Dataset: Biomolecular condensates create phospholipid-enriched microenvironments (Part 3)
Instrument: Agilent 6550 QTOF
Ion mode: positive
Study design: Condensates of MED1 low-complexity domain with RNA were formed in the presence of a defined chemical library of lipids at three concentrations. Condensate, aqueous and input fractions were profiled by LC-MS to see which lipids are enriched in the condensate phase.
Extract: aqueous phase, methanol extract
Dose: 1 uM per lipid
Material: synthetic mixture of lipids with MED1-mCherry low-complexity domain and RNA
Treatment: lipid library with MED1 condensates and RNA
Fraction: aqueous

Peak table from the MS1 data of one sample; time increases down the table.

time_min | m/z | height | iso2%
25.58 | 113.095 | 2.3e3 | -
25.60 | 351.077 | 1.5e4 | -
25.60 | 387.253 | 3.4e3 | -
25.60 | 357.237 | 2.7e3 | -
25.60 | 630.155 | 2.4e3 | -
25.60 | 344.014 | 2.3e3 | -
25.61 | 313.245 | 5.2e3 | -
25.61 | 425.299 | 4.1e3 | -
25.61 | 401.262 | 3.3e3 | -
25.61 | 356.323 | 2.7e3 | -
25.61 | 230.175 | 2.6e3 | -
25.61 | 314.272 | 2.5e3 | -
25.63 | 285.211 | 9.2e3 | -
25.63 | 400.253 | 5.1e3 | -
25.63 | 415.243 | 4.7e3 | -
25.63 | 271.196 | 4.5e3 | -
25.63 | 166.058 | 2.3e3 | -
25.65 | 629.152 | 9.0e3 | -
25.65 | 715.489 | 6.2e3 | -
25.65 | 263.122 | 4.5e3 | -
25.65 | 260.153 | 3.1e3 | -
25.65 | 455.310 | 1.8e3 | -
25.66 | 275.237 | 4.9e3 | -
25.68 | 248.136 | 4.3e3 | -
25.68 | 665.150 | 3.4e3 | -
25.68 | 156.074 | 2.8e3 | -
25.68 | 306.266 | 2.7e3 | -
25.70 | 327.223 | 9.7e3 | -
25.70 | 205.118 | 3.7e3 | -
25.70 | 153.127 | 3.3e3 | -
25.70 | 716.492 | 3.1e3 | -
25.70 | 244.226 | 2.9e3 | -
25.71 | 747.478 | 4.2e3 | -
25.71 | 85.064 | 3.7e3 | -
25.71 | 205.119 | 3.4e3 | -
25.71 | 228.163 | 2.1e3 | -
25.73 | 643.168 | 7.7e3 | -
25.73 | 380.185 | 7.1e3 | -
25.73 | 168.138 | 3.2e3 | -
25.73 | 354.308 | 3.0e3 | -
